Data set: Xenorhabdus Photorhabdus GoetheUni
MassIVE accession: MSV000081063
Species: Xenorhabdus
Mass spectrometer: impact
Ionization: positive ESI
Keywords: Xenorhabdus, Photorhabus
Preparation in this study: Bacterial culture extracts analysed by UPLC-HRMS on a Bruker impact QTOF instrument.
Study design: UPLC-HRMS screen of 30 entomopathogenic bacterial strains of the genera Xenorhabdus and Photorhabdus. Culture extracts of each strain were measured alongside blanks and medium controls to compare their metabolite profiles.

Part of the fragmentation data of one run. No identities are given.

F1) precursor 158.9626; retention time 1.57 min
Mass	relative abundance
145.0833	0.296
144.0791	1.000
143.0717	0.602
130.0663	0.535
127.0516	0.274
117.0597	0.438
116.9743	0.230
115.0513	0.602
105.0689	0.372
105.0413	0.257

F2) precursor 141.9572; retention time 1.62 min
Mass	relative abundance
128.0470	0.347
127.0525	0.415
118.0693	0.227
117.0568	0.462
116.0606	0.357
116.0473	0.148
115.0519	1.000
113.0261	0.263
112.0199	0.184
102.0462	0.144

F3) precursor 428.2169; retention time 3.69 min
Mass	relative abundance
428.2164	0.170
423.2153	0.137
422.8813	0.372
422.2134	1.000
380.6728	0.142
380.1715	0.478
356.1794	0.144
314.1704	0.274
296.1601	0.104
217.1183	0.368

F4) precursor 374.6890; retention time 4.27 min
Mass	relative abundance
245.1669	0.158
245.1500	0.142
244.1654	1.000
233.0953	0.352
217.1330	0.252
215.0845	0.163
185.0919	0.357
167.0812	0.790
147.1119	0.178
104.0510	0.133

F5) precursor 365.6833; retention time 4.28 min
Mass	relative abundance
341.2200	0.335
288.1199	0.429
244.1640	0.492
226.1559	0.408
167.0813	0.438
136.0749	0.321
129.1015	1.000
120.0799	0.654
116.0701	0.552
110.0704	0.871

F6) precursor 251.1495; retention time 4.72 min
Mass	relative abundance
178.1297	0.251
131.0649	0.349
130.0641	0.542
129.1026	0.320
120.0790	0.222
118.0642	0.181
111.0704	0.173
110.0694	1.000
103.0494	0.186
95.0580	0.163

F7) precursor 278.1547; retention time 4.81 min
Mass	relative abundance
231.1122	0.528
203.0836	0.472
201.0455	0.639
195.0887	0.535
193.1315	0.472
146.0596	0.479
132.0439	0.889
120.0790	1.000
111.1171	0.514
108.0538	0.611

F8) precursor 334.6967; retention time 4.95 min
Mass	relative abundance
242.1193	0.589
223.1551	0.428
197.1286	0.417
183.1481	0.411
167.0842	0.439
130.0632	0.417
129.1000	0.453
120.0794	0.595
116.0700	0.793
110.0705	1.000

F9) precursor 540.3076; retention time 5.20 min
Mass	relative abundance
427.2502	0.054
426.7454	0.091
418.2400	0.050
417.7391	0.119
316.1865	0.101
308.1966	0.057
228.1338	0.211
216.1421	0.106
215.1389	1.000
200.1394	0.481

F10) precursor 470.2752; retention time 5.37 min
Mass	relative abundance
470.2747	0.616
405.2296	0.102
404.7281	0.269
390.7293	0.084
356.2015	0.050
342.2031	0.113
230.1569	0.068
229.1543	1.000
155.0818	0.055
116.0691	0.074

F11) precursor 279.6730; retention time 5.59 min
Mass	relative abundance
253.7887	0.425
202.0511	0.418
201.0453	0.671
152.0965	0.349
140.0540	0.432
120.0800	1.000
119.0730	0.329
116.0708	0.472
110.0720	0.582
97.9894	0.356

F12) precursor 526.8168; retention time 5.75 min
Mass	relative abundance
526.8168	1.000
470.2757	0.081
461.2684	0.081
442.7670	0.062
442.2661	0.164
441.7644	0.296
425.2088	0.058
230.1571	0.089
229.1546	0.833
116.0689	0.063

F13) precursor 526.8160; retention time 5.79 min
Mass	relative abundance
526.8171	0.743
524.2773	0.228
441.7658	0.238
425.2119	0.181
244.1282	0.231
230.1139	0.181
229.1546	1.000
215.1393	0.436
213.1224	0.256
116.0692	0.404

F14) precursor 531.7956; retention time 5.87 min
Mass	relative abundance
427.2480	0.120
426.7455	0.254
418.2419	0.129
417.7400	0.269
326.2068	0.320
229.1549	0.187
216.1420	0.158
215.1391	1.000
183.1128	0.173
116.0686	0.159

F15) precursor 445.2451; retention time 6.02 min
Mass	relative abundance
399.2021	0.441
383.2288	0.904
286.1760	0.248
263.1389	0.440
245.1284	0.339
235.1437	1.000
229.1546	0.947
217.1340	0.251
155.0805	0.182
136.0745	0.936

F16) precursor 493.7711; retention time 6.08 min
Mass	relative abundance
399.2018	0.113
383.2282	0.105
379.6968	0.086
365.2180	0.185
337.2234	0.146
263.1389	0.172
235.1442	0.287
229.1541	0.179
136.0743	0.177
116.0690	1.000

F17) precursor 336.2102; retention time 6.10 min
Mass	relative abundance
217.1332	0.142
199.1439	0.148
195.1125	0.164
171.1488	0.248
169.1340	0.072
132.1006	0.173
126.0532	0.194
121.0826	0.112
120.0794	1.000
98.0584	0.210

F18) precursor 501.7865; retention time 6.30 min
Mass	relative abundance
501.7850	0.175
399.2038	0.207
383.2291	0.768
286.1772	0.209
245.1284	0.182
229.1542	1.000
217.1328	0.237
213.1593	0.487
185.1653	0.523
136.0738	0.277

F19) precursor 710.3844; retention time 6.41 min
Mass	relative abundance
710.3879	0.349
595.3235	0.191
385.1866	0.646
326.2072	0.444
272.1021	1.000
251.1499	0.225
244.1284	0.211
211.1434	0.391
183.1492	0.221
110.0696	0.318

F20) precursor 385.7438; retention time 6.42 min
Mass	relative abundance
298.2123	0.165
199.1438	0.582
197.1293	0.142
195.1119	0.118
188.1425	0.166
184.1385	0.184
171.1489	0.479
169.1328	0.159
132.1005	0.200
120.0790	1.000

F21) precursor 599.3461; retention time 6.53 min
Mass	relative abundance
474.2779	0.274
473.2755	1.000
411.7388	0.080
376.2234	0.133
360.1944	0.131
331.1597	0.131
296.1963	0.097
230.1128	0.206
229.1551	0.222
116.0687	0.158

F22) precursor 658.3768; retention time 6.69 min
Mass	relative abundance
658.3708	0.106
583.3235	0.301
573.8497	0.162
573.3530	0.171
524.3182	0.119
523.8182	0.144
342.1802	0.153
246.1166	0.170
245.1134	1.000
229.1542	0.126

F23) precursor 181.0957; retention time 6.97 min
Mass	relative abundance
181.0966	0.113
165.0247	0.166
158.9754	0.238
130.0639	1.000
126.9657	0.154
116.9696	0.137
115.0530	0.144
113.9622	0.123
103.0528	0.108
97.9673	0.341

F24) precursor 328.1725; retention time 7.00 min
Mass	relative abundance
328.1741	0.113
262.1599	0.109
207.0840	0.093
176.1079	0.113
159.0803	0.142
131.0848	0.360
130.0641	0.210
106.0717	0.122
105.0679	1.000
103.0523	0.133

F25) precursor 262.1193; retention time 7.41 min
Mass	relative abundance
262.1201	0.285
230.1852	0.297
199.8640	0.360
194.8919	0.343
146.0615	0.424
139.0868	1.000
130.0648	0.878
126.0384	0.355
118.0634	0.500
110.0577	0.506

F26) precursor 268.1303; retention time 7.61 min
Mass	relative abundance
268.1299	0.085
216.0320	0.047
198.0224	0.031
153.1014	0.202
132.0706	0.044
131.0673	1.000
130.0639	0.897
121.0635	0.057
107.0479	0.056
103.0518	0.066

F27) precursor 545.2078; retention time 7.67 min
Mass	relative abundance
416.1472	0.286
415.1445	1.000
301.0756	0.717
300.1210	0.624
300.0675	0.566
299.0566	0.294
268.1305	0.682
245.1135	0.227
133.0842	0.246
130.0639	0.546

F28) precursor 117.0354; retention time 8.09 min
Mass	relative abundance
117.0346	0.030
114.0905	0.167
113.0226	0.032
104.8496	0.024
104.0056	0.058
103.0177	0.044
102.0120	1.000
101.0024	0.130
100.9188	0.042

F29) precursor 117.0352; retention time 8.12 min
Mass	relative abundance
115.0908	0.140
114.0883	0.140
103.0544	0.140
102.0111	1.000
101.0033	0.478

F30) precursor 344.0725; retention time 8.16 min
Mass	relative abundance
240.2318	1.000
234.1471	0.342
214.1221	0.786
198.1491	0.465
170.0609	0.481
132.0436	0.658
130.0653	0.754
118.0467	0.305
112.0364	0.353
108.0383	0.300
